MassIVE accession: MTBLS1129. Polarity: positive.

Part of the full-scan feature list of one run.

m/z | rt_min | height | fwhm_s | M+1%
361.212 | 0.39 | 2.6e4 | 1 | 18
263.088 | 0.39 | 2.5e4 | 2 | -
348.072 | 0.39 | 2.5e4 | 3 | -
246.093 | 0.39 | 2.4e4 | 4 | -
374.220 | 0.39 | 2.3e4 | 2 | -
369.250 | 0.39 | 2.3e4 | 2 | 20
329.195 | 0.39 | 1.9e4 | 2 | 17
375.223 | 0.39 | 1.8e4 | 2 | 17
518.268 | 0.39 | 1.7e4 | 2 | 27
362.016 | 0.39 | 1.6e4 | 3 | -
346.042 | 0.39 | 1.5e4 | 4 | -
249.110 | 0.39 | 1.5e4 | 2 | -
388.230 | 0.39 | 1.4e4 | 2 | -
272.173 | 0.39 | 1.4e4 | 2 | -
231.101 | 0.39 | 1.3e4 | 3 | -
333.143 | 0.39 | 1.3e4 | 2 | -
345.218 | 0.39 | 1.3e4 | 2 | -
431.240 | 0.39 | 1.3e4 | 2 | -
331.210 | 0.39 | 1.2e4 | 2 | -
867.246 | 0.39 | 1.2e4 | 2 | 35
314.085 | 0.39 | 1.1e4 | 2 | -
330.062 | 0.39 | 9.7e3 | 2 | -
201.085 | 0.39 | 9.6e3 | 2 | -
359.203 | 0.39 | 7.9e3 | 3 | -
387.203 | 0.39 | 7.2e3 | 2 | -
403.087 | 0.39 | 7.0e3 | 1 | -
174.112 | 0.39 | 6.9e3 | 2 | -
461.273 | 0.39 | 6.8e3 | 2 | -
803.162 | 0.39 | 6.1e3 | 2 | -
545.279 | 0.39 | 5.8e3 | 2 | -
401.220 | 0.39 | 5.7e3 | 2 | -
391.150 | 0.39 | 5.6e3 | 2 | -
771.271 | 0.39 | 5.5e3 | 2 | -
177.007 | 0.39 | 5.4e3 | 9 | -
386.228 | 0.39 | 5.2e3 | 2 | -
315.203 | 0.39 | 4.8e3 | 2 | -
787.247 | 0.39 | 4.7e3 | 1 | -
194.049 | 0.40 | 3.2e4 | 2 | -
327.070 | 0.40 | 3.0e4 | 2 | -
112.050 | 0.40 | 2.5e4 | 2 | -
343.213 | 0.40 | 1.9e4 | 2 | -
259.094 | 0.40 | 1.8e4 | 1 | -
416.227 | 0.40 | 1.7e4 | 1 | -
187.109 | 0.40 | 1.5e4 | 2 | -
397.221 | 0.40 | 1.4e4 | 1 | -
306.133 | 0.40 | 1.4e4 | 2 | -
360.227 | 0.40 | 1.4e4 | 2 | -
373.221 | 0.40 | 1.3e4 | 2 | -
371.110 | 0.40 | 1.3e4 | 1 | -
405.208 | 0.40 | 1.2e4 | 2 | -
136.061 | 0.40 | 1.1e4 | 2 | -
173.091 | 0.40 | 1.1e4 | 2 | -
334.127 | 0.40 | 9.7e3 | 2 | -
189.128 | 0.40 | 9.6e3 | 2 | -
282.119 | 0.40 | 9.0e3 | 3 | -
305.148 | 0.40 | 8.9e3 | 2 | -
353.093 | 0.40 | 8.9e3 | 2 | -
326.184 | 0.40 | 8.2e3 | 1 | -
238.039 | 0.40 | 6.9e3 | 2 | -
499.123 | 0.40 | 6.9e3 | 1 | -
402.243 | 0.40 | 6.9e3 | 2 | -
303.204 | 0.40 | 6.8e3 | 2 | -
364.139 | 0.40 | 6.6e3 | 2 | -
228.081 | 0.40 | 6.5e3 | 1 | -
418.242 | 0.40 | 6.5e3 | 1 | -
341.219 | 0.40 | 6.2e3 | 2 | -
403.236 | 0.40 | 6.2e3 | 2 | -
417.246 | 0.40 | 5.6e3 | 2 | -
406.156 | 0.40 | 5.6e3 | 2 | -
100.020 | 0.40 | 5.5e3 | 2 | -
350.121 | 0.40 | 5.3e3 | 1 | -
653.108 | 0.40 | 5.2e3 | 2 | -
426.254 | 0.40 | 5.1e3 | 1 | -
186.113 | 0.40 | 2.0e4 | 2 | -
851.277 | 0.40 | 1.2e4 | 2 | 41
172.132 | 0.40 | 9.8e3 | 1 | -
488.261 | 0.40 | 7.9e3 | 3 | -
430.245 | 0.40 | 7.5e3 | 2 | -
484.285 | 0.40 | 7.0e3 | 2 | -
288.120 | 0.40 | 5.8e3 | 3 | -
192.162 | 0.40 | 5.4e3 | 2 | -
311.971 | 0.40 | 5.0e3 | 3 | -
145.050 | 0.41 | 1.6e4 | 2 | -
204.380 | 0.41 | 1.6e4 | 1 | -
192.033 | 0.41 | 7.7e3 | 2 | -
238.036 | 0.41 | 5.9e3 | 3 | -
161.979 | 0.42 | 8.1e3 | 8 | -
279.092 | 0.42 | 6.9e3 | 3 | -
175.255 | 0.42 | 5.4e3 | 3 | -
136.931 | 0.43 | 2.5e4 | 9 | -
270.955 | 0.43 | 7.3e3 | 2 | -
265.023 | 0.43 | 1.8e4 | 4 | -
316.995 | 0.43 | 1.3e4 | 9 | -
130.525 | 0.43 | 7.1e3 | 8 | -
147.112 | 0.43 | 6.1e3 | 7 | -
204.997 | 0.43 | 4.7e3 | 7 | -
193.931 | 0.44 | 7.6e3 | 9 | 11
195.969 | 0.46 | 1.7e4 | 9 | -
646.046 | 0.46 | 1.2e4 | 6 | 19
188.176 | 0.46 | 5.0e3 | 6 | -
